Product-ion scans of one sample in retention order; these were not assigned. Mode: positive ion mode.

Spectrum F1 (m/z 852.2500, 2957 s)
LARGE, over 30%: 817.1482 | MEDIUM, 10 to 30%: 355.0668, 356.0638, 357.0638, 447.1097, 505.2076 | SMALL, up to 10%: 223.0020, 267.0721, 281.0610, 282.0839, 283.0342, 297.0825, 371.1223, 372.1136, 373.1882, 429.1777, 430.1750, 431.1014, 445.1185, 446.0986, 503.2079, 504.1913, 521.2234, 577.2816, 579.1732, 793.4930, 801.2699, 815.6469

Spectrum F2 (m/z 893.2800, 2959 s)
LARGE, over 30%: 184.0110, 520.5477, 591.5359, 638.2246, 720.4025, 730.4023, 875.6244, 877.2579, 890.6855 | MEDIUM, 10 to 30%: 356.1055, 387.9647, 431.4859, 505.2666, 522.1874, 522.8849, 619.4495, 627.4368, 681.9622, 699.4474, 704.6727, 708.7263, 713.7241, 748.6550, 754.5441, 775.8096, 802.8580, 847.5927, 861.7330

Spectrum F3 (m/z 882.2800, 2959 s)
LARGE, over 30%: 355.0421, 356.0923, 357.1216, 358.0884, 819.1664 | MEDIUM, 10 to 30%: 281.1073, 282.0405, 283.0659, 359.0748, 373.0940, 431.0790, 432.1724, 446.1310, 447.1867, 448.2280, 505.1558, 506.1912, 507.1652, 818.1436 | SMALL, up to 10%: 269.0016, 371.1035, 374.0925, 430.1795, 449.3540, 521.4919, 581.0387, 794.7201, 864.5812

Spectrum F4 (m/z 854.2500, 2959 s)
LARGE, over 30%: 819.2072 | MEDIUM, 10 to 30%: 356.0562, 357.0301, 818.5532 | SMALL, up to 10%: 184.0799, 283.0311, 342.9925, 355.0507, 358.0888, 358.9927, 371.1917, 372.0925, 373.1099, 429.1613, 431.1683, 432.2219, 433.0378, 446.1578, 447.1519, 449.0535, 505.1467, 506.1103, 507.0844, 578.1883, 579.2649, 580.2939, 581.1169, 817.5881

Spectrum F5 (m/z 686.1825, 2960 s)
LARGE, over 30%: 184.0734 | MEDIUM, 10 to 30%: 223.0637, 225.0431, 281.0514, 285.0099, 299.0621, 355.0702 | SMALL, up to 10%: 104.1070, 125.0000, 149.0448, 185.0770, 264.2689, 266.9983, 341.0182, 359.0292, 429.0903, 502.4992, 626.4901

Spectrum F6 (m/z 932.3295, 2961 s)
LARGE, over 30%: 627.5480, 914.5992 | MEDIUM, 10 to 30%: 286.9896, 842.3943, 874.5767, 923.1493 | SMALL, up to 10%: 269.0812, 283.1650, 287.9633, 341.3283, 418.4569, 518.6870, 529.4313, 565.3572, 596.9606, 631.5450, 690.5358, 762.5189, 770.3418, 785.7844, 800.8147, 813.3805, 847.6129, 857.6201, 888.3473, 895.6332, 900.6323, 902.2723

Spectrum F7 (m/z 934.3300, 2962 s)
LARGE, over 30%: 629.6675, 674.5825, 916.7784 | MEDIUM, 10 to 30%: 380.8609, 491.2808, 594.6111, 615.9058, 619.7118, 673.6188, 746.9426, 788.5939, 804.9778, 847.4094, 858.2368, 873.9174, 878.6023, 889.9298, 901.5660 | SMALL, up to 10%: 261.2437, 262.1417, 289.1012, 352.2672, 363.1890, 551.4479, 627.5498, 726.6361, 748.9886, 858.9104

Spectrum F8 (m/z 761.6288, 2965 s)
LARGE, over 30%: 183.9684 | MEDIUM, 10 to 30%: 185.0048, 576.4286, 620.5011, 702.6151, 718.5581, 743.6044 | SMALL, up to 10%: 281.0857, 281.9901, 282.9905, 430.0852, 477.3405, 504.3073, 505.2297, 506.1817, 507.2181, 523.3171, 577.5736, 578.4526, 589.5673, 619.6603, 621.5408, 633.4847, 702.0037, 717.4993, 720.5162, 725.6492, 744.5179

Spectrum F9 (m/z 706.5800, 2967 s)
LARGE, over 30%: 184.0733 | MEDIUM, 10 to 30%: 185.0770, 186.0777 | SMALL, up to 10%: 124.9998, 187.0814

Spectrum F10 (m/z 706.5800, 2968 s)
LARGE, over 30%: 183.9839, 185.0255, 185.9975 | MEDIUM, 10 to 30%: 688.6265 | SMALL, up to 10%: 187.0781

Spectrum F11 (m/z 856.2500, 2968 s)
LARGE, over 30%: 184.0733 | SMALL, up to 10%: 124.9999

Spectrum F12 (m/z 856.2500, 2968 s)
LARGE, over 30%: 184.0231, 821.1703 | MEDIUM, 10 to 30%: 357.0704, 358.0997, 359.1418 | SMALL, up to 10%: 184.8870, 283.0665, 355.1563, 356.1028, 360.0901, 373.1763, 374.1471, 375.1844, 433.1181, 449.1331, 505.1708, 506.2483, 507.2631, 508.2502, 509.2338, 581.2675, 583.2063, 671.6479, 769.4475, 796.7095, 819.7518, 837.7972, 838.6067

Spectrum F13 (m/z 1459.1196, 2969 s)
LARGE, over 30%: 703.6766, 756.6090, 939.6602 | MEDIUM, 10 to 30%: 770.6423 | SMALL, up to 10%: 703.0435, 717.6003

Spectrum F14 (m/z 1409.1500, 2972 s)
LARGE, over 30%: 703.6234, 704.6071, 705.5930, 706.6013, 887.6954, 888.6844, 889.6771 | MEDIUM, 10 to 30%: 886.7065 | SMALL, up to 10%: 686.6935, 687.6587, 718.6077, 719.6846, 720.6573

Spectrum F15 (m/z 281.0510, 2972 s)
LARGE, over 30%: 265.0204, 281.0518 | MEDIUM, 10 to 30%: 266.9996 | SMALL, up to 10%: 225.0435, 229.0018, 248.9883, 254.9635

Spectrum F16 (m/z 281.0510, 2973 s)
LARGE, over 30%: 263.2513 | MEDIUM, 10 to 30%: 193.1447, 221.1862, 223.2473, 239.1618, 265.0229 | SMALL, up to 10%: 113.1480, 152.9955, 170.9228, 180.2324, 186.0303, 205.2501, 206.1486, 207.1872, 211.2013, 235.2016, 236.1785, 253.2683, 262.3011, 266.1790

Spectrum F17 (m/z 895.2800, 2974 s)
LARGE, over 30%: 403.3831, 430.0401, 584.7723, 613.5996, 673.2675, 725.8612, 797.5133, 828.3759, 832.3157, 834.9694, 836.6519, 876.5602, 877.9702 | MEDIUM, 10 to 30%: 355.3138, 419.2815, 433.0014, 445.1816, 446.1609, 629.6196, 635.4353, 676.7680, 708.9851, 728.4949, 807.6396, 835.6450, 847.0682, 848.5668, 860.9573

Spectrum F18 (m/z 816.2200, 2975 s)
LARGE, over 30%: 184.0479, 355.1584, 631.6837, 674.5779, 675.6388, 797.7288, 798.7040 | MEDIUM, 10 to 30%: 185.0795, 356.1100, 414.3470, 518.4187, 629.6475, 630.6769, 756.6096, 757.6726, 799.7777 | SMALL, up to 10%: 398.3585, 418.4228, 545.4349, 581.5611, 697.1354, 731.6571, 739.9241, 755.6278, 758.6954, 761.8674, 778.3114, 783.8000

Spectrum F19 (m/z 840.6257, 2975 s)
LARGE, over 30%: 655.6429, 782.6405 | MEDIUM, 10 to 30%: 184.0092 | SMALL, up to 10%: 554.4363, 570.4762, 653.6414, 654.6646, 657.6180, 781.5868, 808.6498, 821.9026, 822.6886

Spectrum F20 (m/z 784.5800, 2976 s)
LARGE, over 30%: 184.0452 | MEDIUM, 10 to 30%: 185.0169, 766.7188 | SMALL, up to 10%: 186.0220, 400.3411, 521.4208, 643.5931, 725.5868, 726.6625, 765.7247

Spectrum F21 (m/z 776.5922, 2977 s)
LARGE, over 30%: 184.0240, 635.6115, 718.6121, 758.6101 | MEDIUM, 10 to 30%: 591.6404, 717.5758 | SMALL, up to 10%: 371.2463, 385.3057, 390.3595, 392.3841, 445.2252, 497.5591, 498.3753, 503.1528, 593.6512, 606.7351, 627.5657, 636.7744, 650.6710, 678.7103, 716.6721, 730.7598, 733.5254, 740.5959, 741.2594, 759.7698

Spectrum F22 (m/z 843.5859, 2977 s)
LARGE, over 30%: 184.0733, 221.0687 | MEDIUM, 10 to 30%: 185.0768, 193.0375 | SMALL, up to 10%: 92.9714, 186.0778, 217.1811, 387.0566, 426.3322, 437.8100, 472.8210, 689.6622, 703.3240

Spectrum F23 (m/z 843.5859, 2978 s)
LARGE, over 30%: 825.7354 | MEDIUM, 10 to 30%: 183.9906, 651.5896, 658.6136, 783.5317, 784.6622, 807.5646 | SMALL, up to 10%: 185.0095, 221.0484, 454.3229, 459.3955, 573.4478, 583.4471, 623.3109, 644.5602, 656.7104, 660.4886, 725.6205, 741.7495, 742.5547, 759.4071, 767.6696, 781.6484, 785.4880, 793.6134, 797.6842, 824.7975, 826.6921

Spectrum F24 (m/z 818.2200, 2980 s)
LARGE, over 30%: 184.0070, 799.7471, 800.7404 | MEDIUM, 10 to 30%: 400.4523, 418.3235, 633.6665, 759.5800 | SMALL, up to 10%: 185.0399, 221.9261, 383.3649, 399.3978, 402.3556, 403.4843, 414.4027, 415.3206, 416.3422, 417.3795, 434.3130, 519.4131, 632.6169, 677.6533, 732.6613, 757.6759, 758.5396, 781.7754, 782.7532, 783.8927, 801.8508

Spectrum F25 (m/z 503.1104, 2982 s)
LARGE, over 30%: 149.0450, 264.2688, 280.2637, 281.0515, 299.0620, 344.9763 | MEDIUM, 10 to 30%: 167.0556, 184.0735, 221.0843, 256.2635, 265.2722, 359.0285, 415.0373 | SMALL, up to 10%: 93.0702, 95.0857, 97.1016, 109.1017, 121.1011, 135.1170, 147.0658, 239.0950, 281.2663, 326.9656, 341.0183, 443.2562, 484.4192

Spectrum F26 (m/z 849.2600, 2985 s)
LARGE, over 30%: 221.9562, 649.6532, 650.6801, 747.5745, 748.6339, 830.8369, 831.7200 | MEDIUM, 10 to 30%: 184.0566, 223.0025, 605.6093, 627.6089, 789.9011 | SMALL, up to 10%: 461.2983, 603.6838, 604.6624, 628.6877, 654.5652, 664.7535, 725.6917, 759.5905, 789.1066, 790.7417, 795.5282, 804.7566, 812.7327, 813.7676, 816.7350, 818.8527

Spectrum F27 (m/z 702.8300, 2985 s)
LARGE, over 30%: 183.9960 | MEDIUM, 10 to 30%: 644.5488, 685.7628 | SMALL, up to 10%: 163.8462, 270.3228, 643.4580, 684.4576

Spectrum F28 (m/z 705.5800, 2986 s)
LARGE, over 30%: 184.0733 | MEDIUM, 10 to 30%: 185.0770, 186.0777 | SMALL, up to 10%: 124.9998

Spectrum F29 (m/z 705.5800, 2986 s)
LARGE, over 30%: 184.0493, 185.0496 | MEDIUM, 10 to 30%: 186.0583, 687.6453

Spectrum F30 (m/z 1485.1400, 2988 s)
LARGE, over 30%: 703.6161, 782.6329, 965.6884 | SMALL, up to 10%: 704.6393, 717.6903, 780.6478, 781.8077, 796.6490, 885.7775, 963.6833, 964.7697, 966.7612

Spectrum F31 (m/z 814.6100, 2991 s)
LARGE, over 30%: 629.5596, 673.5559, 756.6094 | MEDIUM, 10 to 30%: 184.0019, 628.5966, 796.6627 | SMALL, up to 10%: 544.4106, 627.6896, 674.5510, 755.6527, 757.6025, 797.7039

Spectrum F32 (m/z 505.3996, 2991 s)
LARGE, over 30%: 283.1673, 487.3825 | MEDIUM, 10 to 30%: 184.0972, 281.1210, 282.2528, 417.1278, 445.2501, 460.3850, 469.3918, 488.5847 | SMALL, up to 10%: 151.1567, 174.1790, 235.2749, 343.1660, 377.3088, 413.4033, 414.8148, 415.4361, 418.3097, 430.4512, 431.2608, 442.3959, 446.3641, 447.3673, 457.7112, 461.5632, 475.3888, 489.2141

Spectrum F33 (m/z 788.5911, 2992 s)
LARGE, over 30%: 603.5453, 647.4972 | MEDIUM, 10 to 30%: 183.9765, 730.5428, 770.6293 | SMALL, up to 10%: 648.3583, 729.6099, 769.7424

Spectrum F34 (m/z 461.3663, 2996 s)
LARGE, over 30%: 141.0882, 155.0867, 289.1634, 303.1324, 307.1723, 321.1834 | MEDIUM, 10 to 30%: 85.1158, 148.9704, 443.4043 | SMALL, up to 10%: 83.1055, 113.1529, 167.0727, 301.9018, 398.2900, 401.3882, 403.3616, 405.3215, 416.3321, 425.4087, 429.4206, 442.4823, 444.3271

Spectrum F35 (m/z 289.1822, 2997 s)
LARGE, over 30%: 228.9971, 271.1395 | MEDIUM, 10 to 30%: 106.1151, 107.1273, 189.0929, 244.1212, 272.2322 | SMALL, up to 10%: 98.0625, 129.0272, 147.1383, 151.1731, 161.1763, 165.0946, 173.1077, 177.1753, 187.2375, 191.2239, 193.2222, 205.1707, 227.1146, 228.1694, 234.0841, 235.1692, 243.1379, 247.0770, 253.2582, 254.2701, 274.2668

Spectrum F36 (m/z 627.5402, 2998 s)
LARGE, over 30%: 341.3225, 342.3008 | SMALL, up to 10%: 203.2155, 204.2056, 237.0427, 269.2430, 270.2079, 342.9665, 344.2512, 355.2508, 396.4161, 547.5118, 565.5035, 583.5039, 610.4179, 611.5507

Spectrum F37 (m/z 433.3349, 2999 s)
LARGE, over 30%: 98.9843 | MEDIUM, 10 to 30%: 149.0233, 208.9528, 210.9501 | SMALL, up to 10%: 109.1012, 363.0246, 414.3366, 415.3416, 416.3224

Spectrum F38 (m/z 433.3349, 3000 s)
LARGE, over 30%: 85.0919, 127.0365, 141.0925, 275.0412, 289.0522, 320.8746, 322.8925, 415.3395 | MEDIUM, 10 to 30%: 99.0382, 148.9767, 293.1201, 307.1686, 397.4140, 414.3761, 416.3366 | SMALL, up to 10%: 208.9434, 210.9239, 287.2043, 318.9486, 321.9594, 323.8551, 345.0775, 370.2480, 373.3004, 379.3898, 387.3846, 388.1987, 398.3110

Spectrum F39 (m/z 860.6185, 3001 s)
LARGE, over 30%: 675.5560, 842.7368 | MEDIUM, 10 to 30%: 258.0314, 603.6025, 653.6016, 759.6776, 773.4757, 778.6375, 800.8400, 801.6892, 824.5427, 843.7463 | SMALL, up to 10%: 413.3699, 414.3553, 476.3836, 576.4544, 623.4414, 632.1365, 635.6600, 657.5922, 674.6838, 718.3807, 755.6157, 762.5778, 797.8058, 799.6616, 817.6373, 825.4960

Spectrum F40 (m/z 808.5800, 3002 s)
LARGE, over 30%: 183.9987, 591.5684, 623.5333 | MEDIUM, 10 to 30%: 184.9784, 726.6045, 790.5974 | SMALL, up to 10%: 186.0055, 362.2412, 446.2336, 447.3405, 448.2084, 482.4197, 667.5339, 727.5686, 745.7012, 747.5068, 748.5211, 749.4979, 763.6677, 789.9216, 791.3901

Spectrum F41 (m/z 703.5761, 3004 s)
LARGE, over 30%: 184.0456 | MEDIUM, 10 to 30%: 185.0090, 686.5820

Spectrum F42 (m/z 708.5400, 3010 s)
LARGE, over 30%: 184.0737 | MEDIUM, 10 to 30%: 185.0772, 186.0780 | SMALL, up to 10%: 125.0001

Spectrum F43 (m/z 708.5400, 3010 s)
LARGE, over 30%: 183.9963, 184.9501 | MEDIUM, 10 to 30%: 185.9652

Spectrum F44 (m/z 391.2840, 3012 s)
LARGE, over 30%: 113.0837, 148.9526, 279.0790 | MEDIUM, 10 to 30%: 166.9939, 260.9904 | SMALL, up to 10%: 279.8596, 373.2814

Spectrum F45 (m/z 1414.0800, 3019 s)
LARGE, over 30%: 706.6288, 707.6338, 708.6101 | MEDIUM, 10 to 30%: 721.6478 | SMALL, up to 10%: 720.6641, 722.6437, 889.7726, 890.7241, 891.7306, 1355.0007

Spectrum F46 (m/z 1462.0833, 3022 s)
LARGE, over 30%: 706.5606, 756.6017 | MEDIUM, 10 to 30%: 720.6174, 770.7052 | SMALL, up to 10%: 889.6976, 939.6835, 1403.1395

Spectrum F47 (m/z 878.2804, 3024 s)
LARGE, over 30%: 355.0080, 371.1517, 445.0519, 503.1357, 815.2446 | MEDIUM, 10 to 30%: 266.9836, 281.0552, 297.0720, 341.0926, 429.1015, 577.1469, 623.5422, 819.6361, 860.7263 | SMALL, up to 10%: 183.9961, 223.0691, 354.0358, 355.6517, 519.2078, 593.1996, 678.7660, 695.6392, 776.6505, 801.3612, 813.2532, 813.9783, 818.4929, 859.7137

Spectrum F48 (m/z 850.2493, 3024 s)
LARGE, over 30%: 355.0120, 816.1725 | MEDIUM, 10 to 30%: 281.0127, 356.0196, 371.1984, 503.1522, 504.0751, 578.1640 | SMALL, up to 10%: 267.0081, 282.0515, 297.1087, 341.0190, 342.0668, 372.1267, 429.1672, 430.1247, 445.1215, 446.1813, 512.3032, 520.2241, 577.1656, 594.2576, 721.5060, 790.8242, 791.7583, 814.6558, 832.6406, 833.5754

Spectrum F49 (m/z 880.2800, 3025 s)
LARGE, over 30%: 355.0728, 356.1202, 357.0444, 431.1785, 505.2782, 636.5442, 816.5710, 817.2830, 835.7041, 862.7427 | MEDIUM, 10 to 30%: 184.0827, 267.0537, 341.1046, 373.1728, 429.1967, 430.1692, 445.2155, 447.1964, 504.0833, 521.1564, 551.4292, 567.2511, 595.2396, 624.6891, 793.5256, 804.6160, 820.6240, 843.8367

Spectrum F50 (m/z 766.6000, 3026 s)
LARGE, over 30%: 183.9975, 625.5563, 707.4731 | MEDIUM, 10 to 30%: 496.3561, 583.5648, 624.6095, 708.5929, 748.7224 | SMALL, up to 10%: 185.0124, 480.3730, 597.6086, 623.6163, 626.5408, 703.7787, 721.5900, 728.6177, 734.7045, 749.5897

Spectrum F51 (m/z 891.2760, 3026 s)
LARGE, over 30%: 706.7423, 707.6782 | MEDIUM, 10 to 30%: 708.6625, 728.7072, 729.6196, 872.7960, 873.7516 | SMALL, up to 10%: 184.0793, 475.3820, 580.5487, 625.8551, 650.7151, 684.4594, 705.9200, 721.8628, 722.8138, 732.2029, 757.2904, 779.4780, 793.7389, 827.8203, 830.8513, 831.7712, 832.6986, 833.7107, 846.8977, 859.6191, 874.8254

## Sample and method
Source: Mus musculus
Mass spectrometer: LTQ Orbitrap Velos
Preparation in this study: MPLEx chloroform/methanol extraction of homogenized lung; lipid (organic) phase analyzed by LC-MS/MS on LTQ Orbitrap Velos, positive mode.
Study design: Mouse lungs were collected after infection with wild-type H7N9 influenza virus, mutant H7N9 viruses or mock inoculum. Lipidomics was measured at 1, 2, 4 and 7 days post infection to follow the host lipid response over time.
Time: 4 days
Material: lung
Method: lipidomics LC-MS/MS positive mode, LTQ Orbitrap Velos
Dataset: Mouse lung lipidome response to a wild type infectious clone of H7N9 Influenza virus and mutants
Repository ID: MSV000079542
